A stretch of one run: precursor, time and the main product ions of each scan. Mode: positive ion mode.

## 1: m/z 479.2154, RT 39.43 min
207.0326   238
208.0315   138
223.0636   999
224.0662   407
225.0446   296
266.9986   119
281.0527   296
299.0626   659
300.0659   249
355.0686   241

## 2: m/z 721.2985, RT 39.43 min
158.9657   632
174.9398   480
177.0903   657
178.0970   480
184.0749   999
185.0736   392
214.1590   341
226.9511   582
577.5342   379
685.4408   367

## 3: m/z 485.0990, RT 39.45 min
145.9663   379
200.9517   396
223.0652   379
226.0573   431
228.0386   431
273.0246   362
301.0620   517
315.1509   413
443.3439   379
482.2478   999

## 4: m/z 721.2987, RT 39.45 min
177.0901   999
184.0723   873
226.9526   514
256.2262   233
265.9624   233
345.1264   330
346.1270   427
577.5154   436
578.5186   378
599.2861   291

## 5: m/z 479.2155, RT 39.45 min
149.0436   348
207.0316   242
223.0626   560
225.0436   424
281.0488   371
285.0098   333
299.0612   999
373.0839   219
441.3163   219
477.3279   341

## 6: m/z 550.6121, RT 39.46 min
141.1279   357
194.0580   375
200.9602   446
298.3426   999
343.2193   535
357.1950   446
377.2588   375
407.2823   820
485.1102   927
548.6090   589

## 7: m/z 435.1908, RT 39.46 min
123.0461   446
160.9688   393
173.0826   410
197.0835   339
233.0837   375
271.1452   375
321.1465   410
369.2575   357
433.2041   625
433.2947   999

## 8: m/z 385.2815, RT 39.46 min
135.1178   885
182.9750   542
196.9802   571
202.9721   571
296.3057   628
297.2786   999
383.2748   571

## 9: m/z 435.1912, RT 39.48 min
90.9843   593
106.0886   624
147.0443   655
149.0232   655
160.9678   624
163.0279   624
197.9746   624
344.7419   593
393.2867   905
433.2892   999

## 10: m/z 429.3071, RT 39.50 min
90.9837   136
133.0501   99
135.0530   103
150.0472   156
158.9634   999
159.9667   111
167.0605   148
216.0953   99
226.9520   111
427.3008   181

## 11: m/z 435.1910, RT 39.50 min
184.8858   999
185.8886   956
236.1017   912
237.0487   869
363.2140   956
371.2331   652
374.2500   825

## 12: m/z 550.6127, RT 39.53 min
157.0842   656
174.1124   714
187.0565   656
194.0532   685
211.1263   628
286.2007   656
293.1417   714
294.1424   714
383.2092   999
407.2786   913

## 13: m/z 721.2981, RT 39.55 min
177.0926   615
177.1137   232
184.0716   999
223.0649   212
226.9516   474
268.9661   283
331.2181   212
374.2529   222
377.2036   484
578.5231   272

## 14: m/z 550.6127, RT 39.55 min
135.9653   558
145.9593   511
162.9395   604
209.0484   953
270.2459   488
383.2100   767
407.2701   813
481.2634   999
482.2662   976
489.3799   535

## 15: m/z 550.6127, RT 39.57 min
210.0501   353
227.1991   353
237.1422   584
263.1929   353
286.1774   338
343.2347   307
408.2907   353
463.3477   384
481.2639   999
482.2801   338

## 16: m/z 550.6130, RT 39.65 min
119.0191   641
158.9674   615
210.0537   564
226.9502   897
286.1737   564
343.2252   897
345.2413   615
347.2170   538
481.2642   999
482.2650   820

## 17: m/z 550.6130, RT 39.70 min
226.9502   466
227.9546   444
295.1534   466
296.3181   488
307.1401   466
344.2196   688
367.1812   488
481.2584   999
482.2643   577
547.2189   510

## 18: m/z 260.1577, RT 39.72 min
146.0608   99
147.0684   61
175.0635   999
176.0670   138
186.0547   77
188.0715   148
189.0764   48

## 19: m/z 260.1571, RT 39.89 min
104.0479   57
120.0780   57
130.0643   83
146.0580   62
147.0677   183
158.0564   57
175.0633   999
176.0658   213
188.0701   361
189.0744   83

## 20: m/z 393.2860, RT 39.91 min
121.9153   437
125.0017   458
139.1074   354
149.0228   375
184.0732   708
251.0396   458
375.2924   396
391.1902   999

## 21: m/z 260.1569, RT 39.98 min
104.1442   42
146.0604   92
147.0666   74
159.0696   51
175.0635   999
176.0679   216
188.0697   168
189.0720   80
189.0939   42

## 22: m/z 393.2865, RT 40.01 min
184.0728   955
257.2303   955
264.2676   651
277.1475   999
330.1299   825
391.1858   738

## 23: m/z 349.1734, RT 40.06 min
107.0845   581
123.0419   465
125.0216   999
177.0872   465
181.1535   442
257.2173   511
310.1973   442
347.1675   418
347.2765   511

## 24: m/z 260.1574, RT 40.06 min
112.0524   52
130.0685   109
146.0627   111
147.0681   98
162.0555   67
175.0633   999
176.0680   172
186.0561   148
188.0720   185
189.0810   56

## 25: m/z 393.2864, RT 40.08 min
149.0260   555
172.1110   610
191.0617   666
324.3134   583
353.1781   527
391.1932   999

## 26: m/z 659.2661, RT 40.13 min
121.0189   999
221.1436   791
226.9532   791
278.2275   791
477.2929   874
526.2810   708
656.5539   541
656.6362   916
657.4551   957

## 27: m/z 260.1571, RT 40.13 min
130.0673   55
147.0681   84
175.0639   999
176.0682   170
186.0570   62
188.0734   130
189.0825   91

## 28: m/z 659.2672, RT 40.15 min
158.9658   605
244.9646   579
252.8794   579
339.0842   605
388.8649   631
401.2774   579
453.2673   631
621.4136   999
655.6376   553
657.4711   894

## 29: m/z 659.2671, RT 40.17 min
158.9639   656
226.9514   999
354.3112   843
418.0388   656
474.9325   749
525.3074   656
526.2828   687
591.4293   656
593.0746   718
657.4821   780

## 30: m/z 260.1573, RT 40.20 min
106.0419   47
131.0717   43
146.0610   114
147.0670   167
158.0604   47
175.0641   999
176.0649   116
188.0704   230
189.0801   90
195.0931   61

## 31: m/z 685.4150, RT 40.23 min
90.9771   832
135.0003   832
158.9628   832
305.1648   999
311.3018   832
343.2129   832
372.2673   915
421.2452   999
441.2918   832
682.5010   915

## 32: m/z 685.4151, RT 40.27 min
186.1218   446
215.1466   392
226.9523   999
263.2409   428
269.0996   392
329.2341   410
362.9324   375
373.2224   464
461.3164   375
681.4299   392

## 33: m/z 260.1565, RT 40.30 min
146.0590   124
147.0693   186
148.0772   72
174.0547   99
175.0644   999
176.0683   203
186.0576   144
188.0701   206
189.0760   94
202.0878   82

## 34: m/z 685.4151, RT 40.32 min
158.9665   705
261.1646   647
362.9248   705
430.9147   735
618.5427   676
645.5759   617
666.6357   647
681.5294   999
683.4258   823
683.5501   882

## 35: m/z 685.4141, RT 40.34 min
158.9684   359
211.0333   538
226.9507   589
244.1712   512
257.1529   487
311.2586   999
447.2945   435
511.3719   820
682.5936   410
683.4291   461

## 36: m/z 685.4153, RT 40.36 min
158.9616   908
255.2272   605
265.9669   575
277.2126   605
301.3062   605
391.3016   575
501.4739   636
568.4537   666
617.5145   999
683.4341   938

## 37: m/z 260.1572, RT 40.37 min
146.0592   172
147.0703   242
158.0572   75
162.0577   59
172.0740   54
175.0627   999
176.0671   224
177.0735   77
188.0705   262
189.0771   120

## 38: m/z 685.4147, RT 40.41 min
133.0986   449
224.0957   428
226.9527   999
227.9700   449
276.9158   673
322.2009   489
373.3150   469
397.3442   469
617.5091   449
683.5637   632

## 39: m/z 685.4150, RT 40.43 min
163.0388   791
207.2128   832
217.1350   791
233.1148   832
366.3103   874
390.2893   874
409.1756   957
511.3669   832
529.3858   874
623.8561   999

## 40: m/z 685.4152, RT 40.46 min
133.0829   741
156.1391   870
262.1590   999
270.9761   645
348.9841   676
362.9370   676
418.2800   645
421.1846   773
496.2762   709
619.4840   676

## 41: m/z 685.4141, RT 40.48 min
144.9882   791
215.0829   832
294.9424   874
358.2038   791
364.9339   791
391.2011   832
398.3718   791
539.4016   874
683.4281   999
683.5611   874

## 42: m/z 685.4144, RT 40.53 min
139.0665   636
226.9519   696
233.1812   666
322.2472   575
326.0383   606
512.3722   726
515.3607   696
617.5070   999
643.5800   606
683.4233   696

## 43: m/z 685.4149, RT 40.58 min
129.9895   821
226.9535   999
273.1928   892
344.2191   714
467.2124   785
484.3086   714
615.3574   856
617.5116   749
638.5526   785
683.5439   714

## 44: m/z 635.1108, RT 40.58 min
158.9650   314
223.0552   48
224.0601   63
226.9516   999
294.9434   78
302.0569   60
313.1815   42
362.9252   45
617.1129   47
633.4145   93

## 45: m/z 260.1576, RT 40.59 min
128.0615   64
129.0581   62
147.0672   182
174.0568   146
175.0633   999
176.0676   303
186.0548   85
188.0703   157
189.0808   62
202.0868   69

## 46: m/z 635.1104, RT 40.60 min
90.9762   53
158.9645   396
226.9514   999
294.9404   112
430.9154   43
633.1403   59
633.4251   124

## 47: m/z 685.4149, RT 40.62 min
123.0041   612
158.9711   612
177.1159   773
293.0457   644
343.2521   676
391.3176   709
435.9016   644
511.4127   644
618.5253   773
682.5781   999

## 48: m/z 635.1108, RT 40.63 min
90.9753   76
158.9630   348
225.0695   46
226.9510   999
294.9419   71
358.0670   76
362.9270   53
565.2823   44
633.1411   60
633.4118   124

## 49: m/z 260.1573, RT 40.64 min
130.0644   54
146.0606   63
147.0659   66
160.0723   54
175.0634   999
176.0690   70
188.0685   117
189.0753   55

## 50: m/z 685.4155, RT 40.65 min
115.0740   617
214.1126   646
242.9243   617
285.0817   735
343.9938   588
345.2045   676
361.0238   999
373.2639   881
391.3146   588
618.5321   646

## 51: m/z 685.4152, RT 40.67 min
133.0869   666
135.0045   700
201.0785   700
218.1669   732
226.9499   832
351.2558   700
435.2960   999
474.4467   700
497.2801   766
683.5396   899

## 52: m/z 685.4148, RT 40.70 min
258.2517   581
260.1597   488
274.1795   488
342.1709   464
373.2628   767
392.3067   488
511.3839   999
617.5095   557
619.5391   511
682.5591   534

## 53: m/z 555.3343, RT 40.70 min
179.1333   84
211.1314   497
212.1337   98
239.1614   276
357.1916   661
358.1913   127
385.2198   338
386.2223   178
409.2934   999
410.2999   316

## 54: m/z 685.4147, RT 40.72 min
117.0886   632
195.7991   799
219.1906   699
270.9690   666
331.2002   766
410.1531   666
617.5103   833
619.5198   699
620.5026   666
681.5605   999

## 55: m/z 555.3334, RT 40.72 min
169.0477   188
187.0607   198
211.1302   631
239.1644   270
357.1883   566
358.1929   206
385.2194   361
386.2220   252
409.2928   999
410.2941   195

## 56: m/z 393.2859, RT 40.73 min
149.0245   999
184.0751   931
276.1982   590
391.1864   341

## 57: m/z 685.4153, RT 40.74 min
158.9647   999
195.0951   846
226.9462   999
307.2164   884
312.2626   884
345.2590   807
422.8775   960
467.3053   960
570.4611   999
681.5894   884

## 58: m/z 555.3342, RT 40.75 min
187.0577   150
211.1302   500
239.1614   203
357.1885   788
358.1889   88
359.1897   99
385.2161   248
386.2218   107
409.2916   999
410.2959   323

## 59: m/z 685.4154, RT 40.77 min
158.9619   448
185.1192   387
226.9488   999
257.1082   387
327.1765   489
343.2372   469
352.2809   387
415.2859   408
553.3330   428
572.4098   408

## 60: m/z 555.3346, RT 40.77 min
169.0470   226
187.0555   132
211.1315   496
212.1306   186
239.1613   145
357.1882   999
385.2202   176
386.2222   145
409.2920   922
410.2929   189

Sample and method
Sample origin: Pseudomonas aeruginosa
Mass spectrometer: maXis
Preparation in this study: Bacterial cultures extracted and analysed by LC-MS/MS on a Bruker maXis qTOF.
Genotype: wild type
Strain: PAO1
Study: Paeruginosa PAO1 - PhzF2 metabolomics
Accession: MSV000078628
